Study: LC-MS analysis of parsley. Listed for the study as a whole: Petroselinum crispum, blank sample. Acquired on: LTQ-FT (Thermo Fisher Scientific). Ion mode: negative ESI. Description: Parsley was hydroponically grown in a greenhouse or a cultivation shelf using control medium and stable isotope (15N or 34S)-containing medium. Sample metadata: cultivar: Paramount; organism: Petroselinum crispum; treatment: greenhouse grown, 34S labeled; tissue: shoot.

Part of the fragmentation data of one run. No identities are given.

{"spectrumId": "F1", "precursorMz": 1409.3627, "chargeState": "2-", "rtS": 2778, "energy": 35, "MZ": [1389.9585], "int": [100]}

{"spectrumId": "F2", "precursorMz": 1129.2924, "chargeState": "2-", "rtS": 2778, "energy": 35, "MZ": [564.2629, 563.1766], "int": [100, 97]}

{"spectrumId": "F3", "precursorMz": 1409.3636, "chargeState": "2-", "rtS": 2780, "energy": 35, "MZ": [1389.8513], "int": [100]}

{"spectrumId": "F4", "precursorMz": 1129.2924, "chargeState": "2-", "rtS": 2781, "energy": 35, "MZ": [563.1783, 564.1836, 431.2085], "int": [100, 96, 2]}

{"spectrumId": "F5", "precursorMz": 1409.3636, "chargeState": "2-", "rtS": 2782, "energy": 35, "MZ": [1364.7089], "int": [100]}

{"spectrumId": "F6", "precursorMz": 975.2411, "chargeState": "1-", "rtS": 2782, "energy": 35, "MZ": [957.5132, 956.4226, 798.5594, 842.3474, 643.7440, 841.6721, 930.5430, 913.3488, 799.6324, 843.8608, 939.3176, 853.5426, 912.4514, 504.5732, 419.2245, 667.3939, 797.4781, 652.3412], "int": [100, 81, 37, 19, 17, 13, 12, 12, 12, 12, 9, 9, 9, 8, 7, 7, 6, 6]}

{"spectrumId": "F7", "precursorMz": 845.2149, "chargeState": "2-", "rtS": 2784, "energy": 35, "MZ": [827.4240, 669.3622, 563.1982, 828.4125, 1127.8976, 564.2361, 670.4792, 507.4667, 684.0397, 1126.6659, 809.6295, 783.3970, 667.4850, 668.4822, 505.0240, 785.4684, 345.4977, 650.2307], "int": [100, 56, 43, 30, 26, 19, 16, 14, 12, 11, 8, 7, 5, 5, 5, 4, 4, 4]}

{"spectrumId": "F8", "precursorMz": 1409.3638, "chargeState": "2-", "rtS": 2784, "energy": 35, "MZ": [1390.8114, 1128.6509], "int": [100, 28]}

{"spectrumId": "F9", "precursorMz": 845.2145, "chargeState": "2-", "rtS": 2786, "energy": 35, "MZ": [827.4361, 828.4881, 669.4500, 563.1743, 507.3176, 1127.8708, 670.4810, 564.2374, 1126.7117, 668.6322, 508.4412, 666.2655, 345.1952, 765.4449, 810.5027, 448.4097, 505.7460, 651.6966], "int": [100, 33, 29, 19, 19, 17, 12, 9, 8, 7, 6, 6, 5, 4, 3, 3, 3, 3]}

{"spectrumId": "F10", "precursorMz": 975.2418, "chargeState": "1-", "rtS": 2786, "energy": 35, "MZ": [957.4234, 799.5080, 956.2336, 914.2827, 944.6086, 843.7496, 781.5760, 313.2153, 667.7929, 894.8062, 824.2228, 798.4531, 842.2162, 666.4128, 913.5190, 869.6893, 606.8969, 417.1085], "int": [100, 36, 13, 11, 9, 8, 8, 7, 7, 7, 6, 6, 6, 5, 5, 5, 5, 5]}

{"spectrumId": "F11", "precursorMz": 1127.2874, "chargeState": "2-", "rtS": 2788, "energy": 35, "MZ": [563.2933, 951.6213, 561.2720, 503.0283, 833.1516, 500.1573, 840.4191, 1010.4716], "int": [100, 9, 8, 8, 7, 3, 3, 2]}

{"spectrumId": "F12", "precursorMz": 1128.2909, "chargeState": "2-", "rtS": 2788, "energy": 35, "MZ": [563.1877, 564.2407, 431.1380], "int": [100, 4, 3]}

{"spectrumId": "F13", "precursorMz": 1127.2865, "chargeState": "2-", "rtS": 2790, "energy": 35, "MZ": [563.2974, 832.2788, 647.3936, 1047.9154, 1036.8665, 617.1753, 1037.7837, 1083.6858], "int": [100, 8, 6, 6, 6, 4, 3, 2]}

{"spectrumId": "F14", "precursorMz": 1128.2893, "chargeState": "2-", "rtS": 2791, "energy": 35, "MZ": [563.1418, 564.1916, 431.3016], "int": [100, 8, 3]}

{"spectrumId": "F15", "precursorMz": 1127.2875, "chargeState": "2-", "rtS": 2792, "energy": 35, "MZ": [563.1931, 951.5215, 1037.4265, 1083.7280, 555.2645, 1049.2455], "int": [100, 3, 3, 3, 3, 2]}

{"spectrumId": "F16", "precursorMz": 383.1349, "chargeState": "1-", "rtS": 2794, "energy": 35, "MZ": [179.0067, 164.0558], "int": [100, 40]}

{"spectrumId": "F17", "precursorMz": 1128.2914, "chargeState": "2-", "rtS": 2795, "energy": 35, "MZ": [563.2119, 730.4861, 564.3480, 1038.1783, 992.6487, 803.6483, 1109.1150, 1109.7336, 917.2448, 432.3608, 631.9980, 878.0229, 952.4539, 490.8380, 974.6938, 1045.0948], "int": [100, 27, 25, 22, 20, 15, 15, 13, 13, 12, 11, 11, 11, 9, 9, 6]}

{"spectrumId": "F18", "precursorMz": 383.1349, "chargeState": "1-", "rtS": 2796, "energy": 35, "MZ": [178.9889, 164.0373], "int": [100, 40]}

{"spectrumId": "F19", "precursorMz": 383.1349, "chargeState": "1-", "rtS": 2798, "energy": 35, "MZ": [179.0707, 164.0772], "int": [100, 36]}

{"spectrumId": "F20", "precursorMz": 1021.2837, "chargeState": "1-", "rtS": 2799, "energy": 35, "MZ": [845.5081, 844.7051, 844.0203, 977.5454, 1003.4099, 1004.2195, 743.1403, 664.8870, 859.1582, 819.4104, 593.1039, 702.2155, 564.9653, 696.4543, 821.0846, 930.3510, 725.2794, 1002.6560], "int": [100, 66, 45, 23, 19, 18, 15, 12, 10, 9, 8, 8, 8, 7, 7, 6, 5, 5]}

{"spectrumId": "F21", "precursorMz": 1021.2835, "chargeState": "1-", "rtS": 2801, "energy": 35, "MZ": [845.4163, 844.4891, 979.4281, 843.5360, 743.3617, 924.5201, 1004.3579, 697.1176, 859.4823, 359.4041, 858.3754, 630.4001, 961.6360, 1003.4952], "int": [100, 84, 21, 15, 15, 13, 12, 10, 9, 8, 7, 6, 6, 4]}

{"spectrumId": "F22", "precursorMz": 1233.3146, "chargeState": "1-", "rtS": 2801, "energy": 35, "MZ": [447.0394, 1188.3378, 1170.6046, 1212.9526, 1189.0358, 715.7345, 1202.7029, 774.6505], "int": [100, 91, 81, 54, 49, 43, 39, 27]}

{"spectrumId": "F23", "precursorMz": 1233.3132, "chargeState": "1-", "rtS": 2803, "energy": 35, "MZ": [1188.7576, 1136.2341, 1159.9911, 1021.1311, 1070.7312, 1066.6807, 1215.2490, 1012.6998, 715.4370, 1101.3970, 1189.8871, 645.1786, 896.7073, 481.2980, 1213.1997], "int": [100, 92, 75, 74, 50, 48, 39, 31, 27, 27, 27, 24, 24, 24, 23]}

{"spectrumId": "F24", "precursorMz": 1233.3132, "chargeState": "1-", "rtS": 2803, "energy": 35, "MZ": [802.2840, 1054.3464, 747.2731, 1035.3561, 1189.5344], "int": [100, 81, 69, 57, 57]}

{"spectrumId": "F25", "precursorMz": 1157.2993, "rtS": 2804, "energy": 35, "MZ": [563.2062, 593.2856, 959.7145, 445.2073, 431.5049, 1139.5369, 707.1154, 1097.0969, 986.3209, 1138.2866, 542.2571], "int": [100, 32, 12, 11, 5, 4, 3, 3, 3, 3, 3]}

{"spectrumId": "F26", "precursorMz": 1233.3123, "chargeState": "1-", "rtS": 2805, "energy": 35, "MZ": [1188.5492, 1057.1599, 1101.0232, 759.3540, 563.5594, 1145.8611, 1202.5146, 841.1531, 1215.8597, 768.4929], "int": [100, 86, 37, 35, 32, 30, 24, 19, 16, 14]}

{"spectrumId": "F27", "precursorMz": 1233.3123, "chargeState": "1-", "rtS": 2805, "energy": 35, "MZ": [990.2769, 939.6781, 598.6484, 1055.6487, 661.9788, 819.2431, 1153.3419], "int": [100, 51, 43, 41, 36, 36, 31]}

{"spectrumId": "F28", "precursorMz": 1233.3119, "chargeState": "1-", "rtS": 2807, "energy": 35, "MZ": [995.0303, 562.1692, 874.1257, 539.4197, 939.4067, 1156.2418, 1072.3501], "int": [100, 91, 81, 54, 40, 40, 28]}

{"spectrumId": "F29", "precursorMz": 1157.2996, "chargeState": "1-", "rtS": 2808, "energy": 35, "MZ": [563.2036, 593.1703, 1138.6556, 1033.4000, 1079.0681, 981.2659, 793.2091, 1040.6824, 1007.3278, 1097.2836, 635.1670, 1125.9569, 815.5430], "int": [100, 43, 13, 10, 9, 8, 6, 5, 4, 3, 3, 3, 3]}

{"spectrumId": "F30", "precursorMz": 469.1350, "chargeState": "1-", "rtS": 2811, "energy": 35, "MZ": [325.1283, 367.0788, 161.0991], "int": [100, 9, 2]}

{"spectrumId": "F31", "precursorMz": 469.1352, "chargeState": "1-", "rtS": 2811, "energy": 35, "MZ": [325.1045, 367.1174, 163.0146], "int": [100, 7, 2]}

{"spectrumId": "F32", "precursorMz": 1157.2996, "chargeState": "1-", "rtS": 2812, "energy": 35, "MZ": [563.2491, 593.2047, 1139.3867, 727.3542, 1071.3308, 1113.5471, 981.5227, 631.1785, 1013.5229, 710.9921, 823.1307, 833.5547, 1081.6046, 627.3193, 949.9421, 932.4600], "int": [100, 36, 33, 16, 15, 14, 13, 12, 12, 12, 11, 10, 10, 8, 5, 5]}

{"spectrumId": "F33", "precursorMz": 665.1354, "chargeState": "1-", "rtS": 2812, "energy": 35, "MZ": [489.4422, 646.4266, 647.4373, 621.1950, 503.3043, 299.2124, 629.2372, 488.4556, 471.2078, 605.4134, 603.4344, 507.3711, 456.2788, 533.5178, 620.4442, 623.2458, 618.8281, 602.2010], "int": [100, 28, 28, 20, 14, 12, 9, 7, 7, 6, 5, 5, 4, 4, 4, 4, 4, 4]}

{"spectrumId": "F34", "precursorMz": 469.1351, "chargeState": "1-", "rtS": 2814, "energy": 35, "MZ": [325.1092, 367.1720, 163.0415], "int": [100, 5, 2]}

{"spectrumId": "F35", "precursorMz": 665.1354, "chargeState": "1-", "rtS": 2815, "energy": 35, "MZ": [621.1685, 489.4168, 647.3762, 646.5470], "int": [100, 10, 7, 4]}

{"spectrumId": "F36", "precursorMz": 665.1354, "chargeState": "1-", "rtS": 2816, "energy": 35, "MZ": [489.3840, 647.3206, 490.3340, 605.3998, 629.3638, 648.4509, 503.3536, 604.3052, 507.3049, 603.4606, 299.0402, 533.3972, 284.0245, 521.3529, 630.4202, 505.7203, 559.5699, 504.4914], "int": [100, 58, 17, 13, 12, 11, 8, 7, 6, 6, 5, 4, 4, 4, 3, 3, 3, 3]}

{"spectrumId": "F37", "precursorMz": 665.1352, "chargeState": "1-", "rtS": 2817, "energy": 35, "MZ": [489.2561, 647.3004, 490.2922, 648.3914, 503.3601, 603.2497, 621.1357, 605.3749, 507.3759, 456.2363, 629.4662, 299.0441, 521.3369, 471.5164, 635.4283, 285.0871, 284.0964, 587.5320], "int": [100, 71, 15, 14, 12, 10, 10, 8, 8, 6, 6, 6, 5, 4, 4, 3, 3, 3]}

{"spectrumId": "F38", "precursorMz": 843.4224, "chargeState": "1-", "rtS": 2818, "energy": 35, "MZ": [825.4216, 667.3198, 665.4351, 505.4619, 824.5547, 807.5667, 781.4481, 783.3159, 813.5607, 343.2574, 763.4505, 681.3536, 649.3472, 812.8934, 707.4020], "int": [100, 30, 29, 20, 12, 8, 8, 7, 5, 5, 4, 4, 4, 3, 2]}

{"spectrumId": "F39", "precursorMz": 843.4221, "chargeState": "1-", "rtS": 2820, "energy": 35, "MZ": [825.2812, 667.5113, 505.3145, 665.3897, 781.5020, 807.5384, 783.3636, 813.4598, 763.5042, 666.5759, 343.3257, 664.5410, 649.4581, 799.2161, 487.2606, 681.5815, 707.5136], "int": [100, 32, 19, 19, 7, 6, 4, 4, 4, 4, 4, 3, 3, 2, 2, 2, 2]}

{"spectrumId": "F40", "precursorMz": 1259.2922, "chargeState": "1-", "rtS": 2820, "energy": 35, "MZ": [545.2004], "int": [100]}

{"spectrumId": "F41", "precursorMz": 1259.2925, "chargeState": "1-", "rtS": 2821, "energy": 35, "MZ": [713.4744, 1119.3497, 931.0492, 371.0335, 621.0460, 965.2946, 1229.7797], "int": [100, 81, 65, 63, 58, 44, 43]}

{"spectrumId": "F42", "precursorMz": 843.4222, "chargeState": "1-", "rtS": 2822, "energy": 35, "MZ": [825.2740, 667.3437, 505.2911, 665.4422, 781.3919, 813.3638, 763.5483, 807.4594, 649.4837, 343.4241, 663.4861, 783.5417, 681.6307, 487.2986, 707.3975], "int": [100, 29, 17, 14, 7, 5, 5, 5, 4, 4, 3, 3, 3, 2, 2]}

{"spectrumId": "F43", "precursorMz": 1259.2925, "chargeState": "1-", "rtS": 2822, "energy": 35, "MZ": [1215.3381, 1216.1936, 912.5208, 593.5575, 621.3612, 863.5637, 837.1418, 577.3293, 664.5040, 1065.3123, 916.7080, 861.1731], "int": [100, 72, 70, 58, 51, 44, 40, 40, 37, 37, 36, 26]}

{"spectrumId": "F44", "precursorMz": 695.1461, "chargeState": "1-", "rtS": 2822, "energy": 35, "MZ": [677.4191, 519.2327, 651.2014, 665.4625, 357.2762, 676.2112, 664.7950, 615.3322, 577.3011, 659.3349, 399.2430, 575.2612, 519.8649, 635.3149, 533.3187, 562.3279, 447.1648, 560.4896], "int": [100, 87, 36, 33, 31, 23, 13, 11, 9, 8, 6, 5, 5, 4, 4, 4, 3, 3]}

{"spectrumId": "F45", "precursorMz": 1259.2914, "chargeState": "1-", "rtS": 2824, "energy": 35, "MZ": [1107.2858, 1214.6941, 1186.0723, 1082.6311, 488.1508, 1239.8279, 937.9973], "int": [100, 74, 69, 55, 50, 41, 38]}

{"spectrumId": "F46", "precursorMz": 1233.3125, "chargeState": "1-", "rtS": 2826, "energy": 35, "MZ": [1212.9397, 1171.7014, 1215.4570, 896.5931, 932.9331, 920.9567, 1170.6022], "int": [100, 60, 59, 42, 32, 30, 26]}

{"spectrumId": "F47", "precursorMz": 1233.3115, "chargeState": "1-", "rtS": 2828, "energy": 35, "MZ": [474.3177, 1212.7415, 365.0727, 888.3246, 1053.5480], "int": [100, 81, 67, 46, 42]}

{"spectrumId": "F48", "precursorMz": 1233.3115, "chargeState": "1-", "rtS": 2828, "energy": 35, "MZ": [934.0646, 592.9574, 583.2070, 1048.5850], "int": [100, 90, 86, 63]}

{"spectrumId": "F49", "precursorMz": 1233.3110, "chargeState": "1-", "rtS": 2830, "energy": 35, "MZ": [933.5165, 1203.3201, 656.2548, 1212.8535, 1191.2880, 981.1263, 1142.3625, 547.1491], "int": [100, 79, 69, 68, 62, 41, 38, 14]}

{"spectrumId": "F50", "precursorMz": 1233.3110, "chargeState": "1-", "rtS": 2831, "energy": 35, "MZ": [1033.2456, 1202.7305, 451.5820, 640.0156], "int": [100, 67, 33, 29]}

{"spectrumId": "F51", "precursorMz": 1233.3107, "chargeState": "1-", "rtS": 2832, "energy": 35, "MZ": [509.2010, 1216.6980, 1171.6646, 1025.7716, 800.2843], "int": [100, 92, 78, 49, 43]}

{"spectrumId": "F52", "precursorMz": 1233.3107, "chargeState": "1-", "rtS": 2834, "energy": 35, "MZ": [1022.5723, 659.1783, 1156.0344, 1217.6223], "int": [100, 63, 39, 39]}

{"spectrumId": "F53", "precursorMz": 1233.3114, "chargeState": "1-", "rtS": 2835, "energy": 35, "MZ": [913.5839, 593.2455, 1073.4221, 642.0752, 911.6254], "int": [100, 68, 47, 44, 36]}

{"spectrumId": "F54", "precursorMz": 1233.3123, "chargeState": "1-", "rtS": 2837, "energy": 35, "MZ": [1190.7097, 391.0792, 1059.5964], "int": [100, 66, 49]}

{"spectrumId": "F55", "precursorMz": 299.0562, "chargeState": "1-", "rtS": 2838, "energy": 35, "MZ": [284.0418], "int": [100]}

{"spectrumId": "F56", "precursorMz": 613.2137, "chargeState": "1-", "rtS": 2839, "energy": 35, "MZ": [413.2373, 475.2856, 431.2729, 199.1654, 595.1822, 417.0748, 225.1560, 343.3333, 331.2798, 299.2152, 565.4326, 569.3466, 293.1746, 241.2306, 451.2837, 371.0655], "int": [100, 78, 50, 49, 11, 5, 4, 4, 4, 4, 3, 3, 3, 3, 2, 2]}

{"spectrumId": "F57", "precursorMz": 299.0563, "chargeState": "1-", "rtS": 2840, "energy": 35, "MZ": [284.0273], "int": [100]}

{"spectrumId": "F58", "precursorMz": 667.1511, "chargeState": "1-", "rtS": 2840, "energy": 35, "MZ": [491.3193, 490.3552, 648.2375, 623.2121, 489.3606, 649.4284, 605.3784, 604.2914, 473.4323, 529.1838, 472.4572, 606.4951, 505.3680, 508.4482, 311.3347, 607.4530, 622.2037, 525.2234], "int": [100, 58, 38, 24, 23, 18, 9, 7, 5, 5, 4, 4, 4, 4, 4, 4, 3, 2]}

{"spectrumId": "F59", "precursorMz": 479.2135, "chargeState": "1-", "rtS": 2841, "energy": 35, "MZ": [461.3696, 303.1717, 419.3326, 174.9096, 417.2273, 160.9843, 317.2878, 156.9331, 361.2380, 443.2716, 314.8946, 373.2946, 237.0591, 346.1281, 399.4442, 451.2045, 158.9159, 403.8875], "int": [100, 71, 53, 34, 22, 20, 19, 10, 9, 6, 6, 4, 4, 4, 4, 4, 3, 3]}

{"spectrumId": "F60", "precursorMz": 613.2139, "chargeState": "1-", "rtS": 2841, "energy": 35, "MZ": [413.2536, 475.2372, 199.1096, 431.2621, 241.1120, 595.4234, 569.3445, 594.7357, 313.0406, 213.1010, 372.9655, 449.1573, 417.0488, 331.1405], "int": [100, 87, 59, 58, 6, 5, 4, 3, 3, 3, 2, 2, 2, 2]}

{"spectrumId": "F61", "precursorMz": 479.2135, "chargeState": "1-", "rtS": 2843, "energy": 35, "MZ": [461.2687, 419.3067, 303.3000, 175.0543, 417.2612, 316.2556, 156.9445, 317.2550, 160.9792, 443.1425, 315.2392, 361.2544, 335.3859, 399.3980, 347.4049, 435.4072, 142.9442, 345.2933], "int": [100, 73, 59, 34, 25, 24, 23, 23, 20, 13, 12, 11, 7, 5, 5, 4, 4, 4]}

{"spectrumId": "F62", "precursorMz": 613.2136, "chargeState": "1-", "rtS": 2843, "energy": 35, "MZ": [413.1744, 475.2521, 431.1492, 199.0792, 595.1689, 241.1208, 331.1730, 569.1474, 373.2075, 457.3667, 399.1963, 355.2123, 299.2442], "int": [100, 87, 68, 64, 7, 6, 4, 3, 3, 3, 2, 2, 2]}

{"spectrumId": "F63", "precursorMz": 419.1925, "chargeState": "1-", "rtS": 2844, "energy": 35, "MZ": [148.9656, 191.0876, 293.0844, 131.0259, 311.0448, 373.2602, 250.8805, 143.1743, 401.1512, 125.0225, 185.0227, 161.0784, 254.3215, 404.1762, 390.3959, 257.2666, 232.9985, 376.3194], "int": [100, 62, 39, 36, 28, 19, 16, 15, 15, 10, 9, 9, 7, 5, 4, 4, 4, 3]}

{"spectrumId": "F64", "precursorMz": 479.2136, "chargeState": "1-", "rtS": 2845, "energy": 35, "MZ": [461.3542, 419.1938, 303.2631, 315.0797, 361.1666, 174.9572, 316.1740, 317.1421, 161.0134, 417.3000, 460.7098, 314.2399, 443.3284, 343.1991, 347.1697, 156.8634, 435.1988, 399.4438], "int": [100, 59, 59, 32, 31, 27, 22, 20, 20, 19, 14, 12, 10, 9, 8, 6, 6, 6]}

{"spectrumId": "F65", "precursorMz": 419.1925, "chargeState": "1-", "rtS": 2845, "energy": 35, "MZ": [148.9821, 293.2578, 191.0254, 220.9331, 142.9929, 310.9937, 131.0107, 160.8915, 251.2620, 401.2706, 387.4523, 329.2481, 257.2283, 417.4013, 404.1878, 390.2297, 361.0627, 325.2325], "int": [100, 40, 39, 16, 16, 15, 15, 14, 8, 7, 6, 6, 5, 5, 4, 4, 3, 3]}

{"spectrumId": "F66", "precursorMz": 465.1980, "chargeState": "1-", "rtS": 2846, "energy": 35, "MZ": [419.1578, 303.1803, 447.4120, 285.2546, 163.2016, 418.3156, 261.3051, 310.9236, 257.0599, 333.4056, 450.4098, 421.7206, 317.2709, 161.0674, 139.9641, 357.3548, 243.0999, 325.0932], "int": [100, 61, 59, 17, 11, 8, 7, 7, 5, 5, 4, 4, 4, 4, 3, 3, 3, 3]}

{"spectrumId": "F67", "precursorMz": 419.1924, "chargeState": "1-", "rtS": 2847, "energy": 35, "MZ": [149.0089, 293.1661, 221.0180, 191.1040, 310.9441, 250.9641, 160.8945, 130.8420, 233.0470, 401.4311, 239.2543, 142.9026, 257.0547, 373.2301, 380.2527, 287.1919, 236.1877, 280.8472], "int": [100, 56, 32, 29, 23, 22, 15, 14, 10, 9, 8, 6, 5, 5, 5, 4, 4, 4]}

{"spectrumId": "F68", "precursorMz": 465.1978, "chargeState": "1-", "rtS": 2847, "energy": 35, "MZ": [419.2094, 303.3107, 447.2920, 311.0771, 285.1876, 418.5136, 333.1548, 421.1031, 446.5144, 293.2178, 160.9529, 405.4968, 261.1743, 163.0755, 301.1118, 327.3291], "int": [100, 25, 24, 13, 7, 7, 6, 4, 4, 4, 3, 3, 3, 3, 2, 2]}

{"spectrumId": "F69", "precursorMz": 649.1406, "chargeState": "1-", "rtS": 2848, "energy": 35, "MZ": [605.1313], "int": [100]}

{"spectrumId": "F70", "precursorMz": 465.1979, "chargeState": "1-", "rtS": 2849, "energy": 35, "MZ": [419.0612, 447.2740, 303.3112, 285.2887, 311.0670, 243.0672, 375.1320, 417.8164, 448.4150, 301.2914, 302.2507, 293.3406, 162.9706, 220.8970, 421.3635, 333.3940, 260.1593, 356.1891], "int": [100, 40, 37, 10, 9, 8, 7, 7, 6, 5, 4, 4, 4, 3, 3, 3, 2, 2]}

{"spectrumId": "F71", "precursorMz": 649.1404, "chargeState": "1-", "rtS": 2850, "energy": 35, "MZ": [605.1240], "int": [100]}

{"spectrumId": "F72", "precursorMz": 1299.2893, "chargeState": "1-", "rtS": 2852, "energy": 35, "MZ": [1281.6804, 752.3088, 648.4458, 1236.6885, 973.7766], "int": [100, 66, 56, 39, 21]}

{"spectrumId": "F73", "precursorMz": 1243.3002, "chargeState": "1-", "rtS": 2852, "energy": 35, "MZ": [1153.0754, 515.3547, 611.3281, 855.4640, 1067.0481, 1005.7319], "int": [100, 54, 37, 25, 23, 13]}

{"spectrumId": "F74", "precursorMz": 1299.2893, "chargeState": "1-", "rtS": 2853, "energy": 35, "MZ": [604.9521, 545.1549, 1281.5771, 1253.4818, 649.1564, 876.4266, 1282.7872, 563.1371, 1220.2666], "int": [100, 58, 23, 19, 13, 6, 6, 6, 6]}
